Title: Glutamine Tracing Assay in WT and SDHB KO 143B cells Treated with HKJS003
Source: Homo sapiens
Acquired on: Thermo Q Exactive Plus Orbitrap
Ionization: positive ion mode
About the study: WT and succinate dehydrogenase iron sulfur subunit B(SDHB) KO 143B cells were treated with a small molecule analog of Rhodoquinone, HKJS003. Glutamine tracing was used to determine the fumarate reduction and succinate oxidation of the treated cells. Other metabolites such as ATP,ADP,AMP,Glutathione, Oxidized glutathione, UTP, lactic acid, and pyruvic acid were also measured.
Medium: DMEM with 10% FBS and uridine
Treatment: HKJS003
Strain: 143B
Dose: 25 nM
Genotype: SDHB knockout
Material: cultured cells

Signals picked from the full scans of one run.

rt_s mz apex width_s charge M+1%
436 255.135 9.4e4 23 - -
436 292.036 8.8e4 17 - -
436 105.045 8.2e4 9 - -
436 219.072 6.0e4 12 - -
436 267.976 5.0e4 9 - -
436 178.119 3.3e4 9 - -
436 294.033 3.3e4 13 - -
436 220.170 2.9e4 10 - -
436 218.140 2.5e4 9 - -
437 274.187 4.2e5 14 1 15
437 210.017 4.0e5 12 - -
437 197.090 3.9e5 13 - -
437 80.948 2.8e5 35 - -
437 251.140 1.8e5 16 - -
437 385.129 1.5e5 13 - -
437 112.076 1.3e5 19 - -
437 428.276 1.2e5 29 - -
437 213.124 1.1e5 17 - -
437 147.022 9.3e4 17 - -
437 102.055 9.0e4 17 - -
437 204.009 8.7e4 10 - -
437 225.991 8.2e4 9 - -
437 75.027 7.8e4 12 - -
437 96.922 7.6e4 23 - -
437 213.064 5.5e4 10 - -
437 219.027 4.4e4 14 - -
437 215.158 4.3e4 58 - -
437 145.170 4.1e4 38 - -
437 204.056 3.5e4 13 - -
437 708.512 3.5e4 26 - -
437 163.123 3.3e4 16 - -
437 113.091 2.9e4 12 - -
439 198.089 3.1e5 10 - -
439 123.056 2.8e5 20 - -
439 284.197 1.3e5 23 - -
439 74.024 1.1e5 13 - -
439 117.067 6.1e4 23 - -
439 130.154 4.6e4 33 - -
439 339.264 3.9e4 22 - -
439 167.053 3.5e4 9 - -
439 178.036 3.1e4 27 - -
439 104.037 3.0e4 13 - -
439 115.070 2.9e4 28 - -
439 358.234 2.7e4 20 - -
440 74.095 1.0e5 26 - -
440 180.087 7.4e4 14 - -
440 226.129 5.6e4 7 - -
440 414.178 5.2e4 6 - -
440 87.100 4.6e4 59 - -
440 121.975 4.5e4 22 - -
440 474.293 3.8e4 10 - -
440 337.144 2.9e4 43 - -
442 286.130 3.0e5 12 - -
442 257.154 1.0e5 12 - -
442 253.143 6.4e4 16 - -
442 313.176 5.0e4 51 - -
442 221.075 4.1e4 54 - -
442 336.311 2.7e4 16 - -
443 291.022 3.9e5 10 - -
443 224.113 9.1e4 12 - -
443 348.980 8.8e4 10 - -
443 306.996 7.2e4 9 - -
443 279.119 6.3e4 12 - -
443 289.049 5.1e4 20 - -
443 208.120 5.0e4 10 - -
443 130.165 4.7e4 19 - -
443 97.040 4.5e4 20 - -
443 215.984 3.5e4 32 - -
443 174.113 3.0e4 7 - -
443 127.123 2.8e4 16 - -
443 170.129 2.7e4 12 - -
445 148.097 2.7e5 16 - -
445 203.103 2.0e5 14 - -
445 344.091 1.9e5 10 - -
445 277.090 1.2e5 14 - -
445 143.045 1.1e5 9 - -
445 212.106 9.6e4 35 - -
445 285.014 6.0e4 10 - -
445 380.112 4.7e4 10 - -
445 138.066 3.5e4 29 - -
445 85.029 3.4e4 22 - -
445 158.081 2.8e4 16 - -
445 131.165 2.4e4 14 - -
446 292.116 2.7e5 10 - -
446 173.021 2.0e5 10 - -
446 140.011 1.5e5 12 - -
446 325.035 6.7e4 10 - -
446 209.104 4.1e4 10 - -
446 113.060 4.0e4 19 - -
446 220.133 3.9e4 58 - -
447 98.985 2.8e5 10 - -
447 254.069 1.7e5 12 - -
447 91.055 8.2e4 7 - -
447 294.066 5.4e4 16 - -
447 209.117 4.1e4 14 - -
447 150.092 4.0e4 45 - -
447 330.130 3.7e4 6 - -
447 227.164 2.8e4 20 - -
447 107.071 2.5e4 13 - -
449 300.165 2.2e5 13 - -
449 246.181 1.2e5 14 - -
449 255.107 8.3e4 12 - -
449 212.087 8.1e4 14 - -
449 165.102 2.4e4 14 - -
449 311.101 2.4e4 10 - -
450 429.208 1.2e5 16 - -
450 213.094 7.5e4 26 - -
450 272.134 6.2e4 12 - -
450 93.055 4.4e4 12 - -
450 383.218 4.1e4 38 - -
450 279.101 3.7e4 16 - -
450 743.095 3.3e4 17 - -
452 384.150 2.3e5 17 1 16
452 222.097 1.3e5 17 - -
452 138.055 1.2e5 19 - -
452 366.140 1.1e5 16 - -
452 212.104 7.0e4 38 - -
452 206.103 4.2e4 13 - -
452 160.076 3.9e4 10 - -
452 97.029 3.4e4 13 - -
452 365.207 3.0e4 10 - -
452 234.108 2.8e4 17 - -
452 198.965 2.8e4 10 - -
452 152.983 2.6e4 10 - -
453 204.087 1.9e5 20 - -
453 313.108 1.2e5 20 - -
453 181.038 8.7e4 10 - -
453 186.076 8.5e4 19 - -
453 550.063 4.5e4 13 - -
453 129.055 4.4e4 26 - -
453 153.091 3.4e4 33 - -
453 74.102 3.4e4 22 - -
455 503.051 1.6e5 13 - -
455 287.044 1.4e5 13 - -
455 283.050 1.4e5 13 - -
455 264.108 8.0e4 14 - -
455 287.060 6.4e4 13 - -
455 322.107 6.3e4 10 - -
455 658.066 5.9e4 10 - -
455 163.071 5.7e4 19 - -
455 289.041 5.1e4 12 - -
455 505.048 5.1e4 13 - -
455 198.011 4.8e4 23 - -
455 79.229 4.4e4 12 - -
455 126.055 4.4e4 33 - -
455 309.088 3.7e4 14 - -
455 188.129 3.4e4 16 - -
455 79.451 3.2e4 6 - -
455 154.123 3.2e4 22 - -
455 131.156 3.1e4 9 - -
456 499.057 4.4e5 13 - -
456 444.057 4.3e5 13 - -
456 501.054 3.7e5 12 - -
456 497.060 3.7e5 12 - -
456 448.051 3.4e5 12 - -
456 336.053 3.2e5 10 - -
456 177.044 2.6e5 13 - -
456 285.047 2.5e5 10 - -
456 179.041 2.4e5 13 - -
456 391.054 2.0e5 12 - -
456 342.044 1.9e5 12 - -
456 393.051 1.8e5 13 - -
456 442.060 1.5e5 12 - -
456 450.048 1.4e5 12 - -
456 495.063 1.2e5 10 - -
456 395.048 1.0e5 12 - -
456 552.060 9.6e4 10 1 52
456 389.057 8.9e4 13 - -
456 314.105 8.1e4 19 - -
456 304.087 8.1e4 13 - -
456 721.056 7.5e4 10 - -
456 344.041 5.4e4 9 - -
456 603.066 4.4e4 7 - -
456 327.124 4.1e4 7 - -
456 79.007 4.1e4 9 - -
456 241.119 3.4e4 19 - -
456 232.170 3.4e4 26 - -
456 447.051 3.0e4 6 - -
458 308.091 1.6e5 32 - -
458 707.076 1.2e5 10 - -
458 605.064 7.6e4 9 - -
458 607.060 7.0e4 10 - -
458 660.065 5.5e4 9 - -
458 662.061 4.7e4 9 - -
458 609.057 4.4e4 12 - -
458 186.149 3.7e4 38 - -
458 168.066 3.2e4 17 - -
459 274.092 3.7e5 13 - -
459 101.108 3.6e5 99 - -
459 214.099 1.2e5 26 - -
459 222.116 8.1e4 42 - -
459 194.010 4.1e4 20 - -
459 360.140 4.0e4 7 - -
459 94.046 4.0e4 33 - -
459 136.112 3.7e4 49 - -
459 241.130 3.7e4 12 - -
459 210.089 3.5e4 6 - -
459 135.067 2.6e4 9 - -
460 239.139 3.4e5 33 1 18
460 252.108 1.7e5 9 - -
460 178.071 1.0e5 12 - -
460 136.064 7.5e4 26 - -
460 105.045 7.3e4 29 - -
460 156.984 5.1e4 27 - -
460 400.244 5.1e4 25 - -
460 350.102 4.4e4 10 - -
460 226.108 4.4e4 9 - -
460 193.086 3.9e4 9 - -
460 236.165 3.9e4 19 - -
460 259.191 3.2e4 12 - -
460 193.098 3.2e4 7 - -
462 271.146 9.0e4 19 - -
462 288.153 7.8e4 13 - -
462 174.088 7.0e4 16 - -
462 277.200 6.7e4 62 - -
462 182.033 6.4e4 29 - -
462 314.085 5.7e4 9 - -
462 337.161 5.6e4 10 - -
462 230.114 5.2e4 10 - -
462 108.081 3.9e4 23 - -
462 199.108 3.2e4 14 - -
462 123.092 2.9e4 23 - -
463 136.079 1.2e5 16 - -
463 354.135 9.6e4 13 - -
463 221.988 9.2e4 10 - -
463 277.090 6.7e4 6 - -
463 292.036 6.4e4 7 - -
463 355.171 4.6e4 7 - -
463 190.050 4.0e4 56 - -
465 247.140 4.1e5 12 - -
465 311.139 2.7e5 9 - -
465 118.069 1.0e5 16 - -
465 284.197 1.0e5 13 - -
465 233.091 6.8e4 9 - -
465 220.118 6.7e4 24 - -
465 122.072 6.1e4 14 - -
465 118.091 5.1e4 20 - -
465 186.113 4.7e4 29 - -
465 89.060 3.6e4 12 - -
465 167.118 2.7e4 12 - -
466 304.100 2.3e5 10 - -
466 191.103 1.5e5 13 - -
466 180.004 1.5e5 14 - -
466 283.075 1.3e5 13 - -
466 196.074 1.2e5 20 - -
466 416.374 1.2e5 17 - -
466 349.118 1.1e5 14 - -
466 271.133 1.1e5 19 - -
466 424.116 1.1e5 11 - -
466 193.095 9.8e4 13 - -
466 422.106 9.4e4 11 - -
466 205.119 7.9e4 12 - -
466 428.276 7.9e4 14 - -
466 375.117 7.6e4 11 - -
466 216.981 7.0e4 17 - -
466 363.028 6.2e4 7 - -
466 560.472 5.5e4 9 - -
466 279.048 5.2e4 7 - -
466 297.243 4.4e4 56 - -
466 327.113 4.0e4 7 - -
466 82.066 3.9e4 26 - -
468 252.144 4.1e5 13 1 13
468 332.095 3.9e5 10 - -
468 148.043 3.8e5 10 - -
468 177.069 3.1e5 9 - -
468 310.113 2.6e5 16 - -
468 286.140 2.5e5 11 - -
468 198.043 2.5e5 11 - -
468 274.187 2.5e5 11 - -
468 305.070 2.4e5 13 - -
468 70.066 2.3e5 59 - -
468 120.061 2.1e5 7 - -
468 106.087 1.7e5 16 - -
468 89.108 1.3e5 17 - -
468 292.103 1.2e5 17 - -
468 402.133 1.2e5 11 - -
468 354.077 1.1e5 11 - -
468 211.109 1.0e5 16 - -
468 187.108 1.0e5 12 - -
468 212.064 7.1e4 11 - -
468 217.067 6.7e4 7 - -
468 355.131 6.0e4 16 - -
468 275.104 6.0e4 10 - -
468 227.100 5.7e4 6 - -
468 299.052 5.6e4 9 - -
468 247.129 5.6e4 17 - -
468 222.112 5.4e4 16 - -
468 231.098 5.3e4 22 - -
468 213.160 5.2e4 20 - -
468 317.193 5.2e4 7 - -
468 117.068 5.0e4 30 - -
468 120.076 4.9e4 14 - -
468 158.165 4.7e4 14 - -
468 330.928 4.4e4 12 - -
468 83.086 4.2e4 16 - -
469 142.048 3.9e5 10 - -
469 164.067 3.0e5 34 - -
469 146.981 1.3e5 24 - -
469 385.004 1.3e5 11 - -
469 317.025 1.0e5 11 - -
469 199.015 9.6e4 14 - -
469 162.076 8.0e4 16 - -
469 122.082 5.5e4 7 - -
469 330.073 4.8e4 10 - -
469 531.408 4.3e4 10 - -
469 115.095 4.3e4 22 - -
469 159.077 3.4e4 6 - -
471 97.077 4.1e5 31 - -
471 225.173 4.1e5 31 - -
471 246.181 3.6e5 9 - -
471 146.081 3.6e5 24 - -
471 84.045 3.2e5 13 - -
471 176.092 3.1e5 14 - -
471 401.215 2.6e5 10 - -
471 214.012 2.5e5 11 - -
471 330.097 2.0e5 9 - -
471 98.061 1.9e5 13 - -
471 414.102 1.8e5 9 - -
471 121.063 1.7e5 11 - -
471 194.085 1.6e5 24 - -
471 338.182 1.6e5 13 - -
471 244.079 1.4e5 11 - -
471 436.084 1.3e5 9 - -
471 390.106 1.3e5 10 - -
471 308.115 1.2e5 9 - -
471 430.230 1.0e5 11 - -
471 216.008 1.0e5 10 - -
471 383.116 9.8e4 11 - -
471 407.076 9.6e4 7 - -
471 295.044 9.4e4 10 - -
471 206.991 8.7e4 7 - -
471 253.013 8.5e4 7 - -
471 219.027 8.3e4 10 - -
471 415.100 8.1e4 9 - -
471 318.023 7.1e4 7 - -
471 437.082 6.6e4 7 - -
471 319.021 6.5e4 7 - -
471 261.086 5.5e4 6 - -
471 130.050 5.0e4 23 - -
471 281.030 4.9e4 7 - -
471 141.051 4.2e4 11 - -
471 382.140 4.0e4 6 - -
471 441.157 3.7e4 9 - -
472 90.055 3.1e5 6 - -
472 125.071 3.0e5 22 - -
472 380.152 2.9e5 10 1 26
472 214.067 2.7e5 13 - -
472 161.092 2.5e5 14 - -
472 196.064 2.3e5 10 - -
472 251.017 2.0e5 10 - -
472 351.069 1.7e5 7 - -
472 375.199 1.3e5 9 - -
472 139.988 1.3e5 10 - -
472 143.082 1.2e5 14 - -
472 140.986 1.1e5 17 - -
472 142.123 1.1e5 165 - -
472 261.093 1.1e5 7 - -
472 173.041 8.2e4 9 - -
472 474.256 7.8e4 10 - -
472 458.066 7.7e4 9 - -
472 193.134 7.2e4 40 - -
472 142.134 7.0e4 17 - -
472 179.037 6.8e4 6 - -
472 263.081 6.3e4 10 - -
472 230.045 6.2e4 9 - -
472 373.209 5.2e4 9 - -
472 198.007 4.6e4 10 - -
472 172.976 4.0e4 9 - -
473 219.134 3.1e5 10 - -
473 666.133 3.0e5 11 1 27
473 120.061 2.7e5 11 - -
473 157.074 1.5e5 11 - -
473 688.114 1.2e5 9 - -
473 180.062 1.2e5 13 - -
473 317.182 8.4e4 9 - -
473 115.087 7.5e4 23 - -
473 145.097 6.0e4 14 - -
475 309.129 2.4e5 11 - -
475 112.087 1.7e5 17 - -
475 93.045 1.6e5 10 - -
475 388.342 9.2e4 16 - -
475 310.176 8.8e4 9 - -
475 174.149 4.9e4 64 - -
475 100.051 4.8e4 68 - -
476 421.132 3.7e5 7 - -
476 468.142 3.0e5 7 - -
476 138.066 2.6e5 9 - -
476 167.154 1.9e5 79 - -
476 399.138 1.6e5 7 - -
476 136.048 1.2e5 7 - -
476 385.154 1.1e5 6 - -
476 332.147 1.1e5 7 - -
476 134.118 1.1e5 59 - -
476 575.127 9.7e4 6 - -
476 95.086 6.8e4 20 - -
478 269.095 4.4e5 11 2 35
478 114.111 1.7e5 111 - -
478 143.154 1.4e5 75 - -
479 129.139 3.7e5 20 - -
479 114.055 1.3e5 10 - -
